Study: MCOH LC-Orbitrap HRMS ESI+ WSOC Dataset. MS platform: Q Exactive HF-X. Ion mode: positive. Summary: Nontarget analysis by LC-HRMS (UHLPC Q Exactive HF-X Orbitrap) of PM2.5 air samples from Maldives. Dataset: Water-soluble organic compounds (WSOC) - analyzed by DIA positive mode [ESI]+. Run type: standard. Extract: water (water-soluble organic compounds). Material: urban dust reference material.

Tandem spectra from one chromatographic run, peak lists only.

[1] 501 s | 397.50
VS (over 50%) | 59.0606
M (5 to 20%) | 53.0389 55.0545 67.0544 70.0652 79.0590 80.0543 81.0773 86.0417 86.1032 91.0594 95.0535 103.0566 104.1094 105.0711 115.0543 124.9999 130.0652 184.0734
W (up to 5%) | 55.0182 56.0498 65.0387 68.0496 71.0730 77.0409 83.0567 84.0875 93.0742 94.0694 96.0487 98.9876 106.0663 110.0601 120.0808 128.0621 144.0809

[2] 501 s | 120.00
VS (over 50%) | 91.0594 110.0600
S (20 to 50%) | 55.0181 55.0545 60.0446 65.0387 67.0543 82.0725 96.0487 97.0681 109.0522
M (5 to 20%) | 50.0155 51.0233 53.0389 58.0654 67.0417 70.0652 79.0590 80.0543 81.0646 81.0772 82.0600 83.0678 93.0741 94.0694 95.0534 96.0725 96.0851 97.0793 98.0634 104.0518 105.0459 105.0711 109.0760 110.0838 112.0392

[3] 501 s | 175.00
VS (over 50%) | 51.0233 65.0387 79.0590 84.0874 91.0594 93.0741 95.0534 95.0898 119.0855 120.0808 132.0807 134.0963 136.0757 144.0808 148.0868 162.0912
S (20 to 50%) | 53.0389 67.0543 77.0409 80.0543 81.0772 89.0446 96.0487 97.0681 105.0459 105.0711 107.0867 110.0600 115.0542 117.0572 130.0651 137.0961 148.0760 150.0913 164.0819 168.1018

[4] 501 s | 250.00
VS (over 50%) | 59.0606 89.0657
S (20 to 50%) | 91.0594
M (5 to 20%) | 51.0233 53.0389 55.0545 65.0387 67.0543 77.0409 79.0590 80.0543 81.0772 84.0874 89.0446 90.0682 93.0741 94.0694 95.0534 95.0898 103.0565 105.0459 106.0663 108.0819 109.1012 115.0542 117.0573 119.0855 128.0621 130.0651 133.0858 135.0804 137.0961 144.0809 216.1020
W (up to 5%) | 55.0181 206.1176

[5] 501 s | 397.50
VS (over 50%) | 59.0606
M (5 to 20%) | 53.0389 55.0182 55.0546 65.0387 67.0544 70.0652 79.0591 80.0543 81.0773 84.0875 86.0417 86.1033 91.0594 95.0535 103.0566 104.1094 105.0712 110.0601 115.0543 124.9999 130.0652 184.0735
W (up to 5%) | 56.0498 68.0496 77.0409 82.0726 83.0567 93.0742 94.0694 96.0488 98.9876 99.0475 105.0460 106.0664 128.0621

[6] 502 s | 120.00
VS (over 50%) | 91.0594 110.0600
S (20 to 50%) | 55.0181 55.0545 60.0446 65.0387 67.0543 79.0590 82.0725 96.0487 97.0681 109.0522
M (5 to 20%) | 50.0155 51.0233 53.0389 58.0653 67.0417 70.0652 80.0543 81.0646 81.0772 82.0600 83.0678 93.0741 94.0694 95.0534 96.0725 96.0851 97.0793 98.0633 104.0518 105.0459 105.0711 109.0760 110.0837 112.0392

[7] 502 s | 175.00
VS (over 50%) | 51.0233 53.0389 65.0387 79.0590 84.0874 91.0594 93.0741 95.0534 95.0898 119.0855 120.0808 132.0807 134.0963 136.0757 144.0808 148.0868 162.0912
S (20 to 50%) | 67.0543 77.0409 80.0543 81.0772 89.0446 96.0487 97.0681 105.0459 105.0710 106.0663 107.0867 110.0600 115.0542 130.0651 132.0443 137.0960 148.0760 150.0913 164.0818

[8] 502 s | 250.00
VS (over 50%) | 59.0606 89.0657
S (20 to 50%) | 65.0387 91.0593 115.0542 119.0855 133.0858
M (5 to 20%) | 53.0389 55.0181 55.0545 67.0543 77.0408 79.0590 80.0543 81.0772 84.0874 89.0446 93.0741 94.0694 95.0534 95.0898 103.0565 105.0459 105.0710 106.0663 107.0867 108.0819 109.1011 117.0573 128.0620 130.0650 135.0804 137.0960 144.0809 152.0707 216.1019

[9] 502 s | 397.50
VS (over 50%) | 59.0606
M (5 to 20%) | 53.0389 55.0182 55.0546 65.0387 67.0544 70.0652 79.0590 80.0543 81.0773 84.0875 86.0417 86.1033 91.0594 95.0535 103.0566 104.1094 105.0712 110.0601 115.0543 130.0652 184.0735
W (up to 5%) | 56.0498 68.0496 77.0409 82.0726 83.0567 93.0742 94.0694 96.0488 99.0475 105.0460 106.0664 124.9999 128.0621 144.0809

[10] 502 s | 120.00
VS (over 50%) | 91.0594 110.0600
S (20 to 50%) | 55.0182 55.0545 60.0446 65.0387 67.0543 79.0590 82.0725 96.0487 97.0681 109.0522
M (5 to 20%) | 50.0155 51.0233 53.0025 53.0389 58.0654 67.0418 80.0543 81.0646 81.0772 82.0600 83.0678 93.0741 94.0694 95.0534 96.0725 96.0851 97.0793 98.0634 104.0518 105.0459 105.0711 109.0760 110.0838 112.0393

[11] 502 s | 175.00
VS (over 50%) | 51.0233 65.0387 84.0874 91.0594 93.0741 95.0898 119.0855 132.0807 134.0964 136.0757 144.0808 148.0868 162.0912
S (20 to 50%) | 53.0389 67.0543 77.0409 79.0590 80.0543 81.0772 89.0446 95.0534 96.0487 97.0681 105.0459 105.0711 106.0663 107.0867 110.0600 115.0542 120.0808 130.0651 137.0961 148.0760 150.0913 164.0818 168.1019

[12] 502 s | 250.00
VS (over 50%) | 59.0606 89.0657 91.0594
S (20 to 50%) | 53.0389 65.0387 77.0409 79.0590 95.0534 115.0542 119.0855 137.0961
M (5 to 20%) | 51.0233 55.0181 55.0545 67.0543 80.0543 81.0772 84.0874 89.0446 93.0741 94.0694 95.0898 103.0566 105.0459 105.0711 106.0663 107.0867 108.0820 109.1012 117.0573 128.0620 130.0651 133.0858 135.0803 144.0809 216.1019
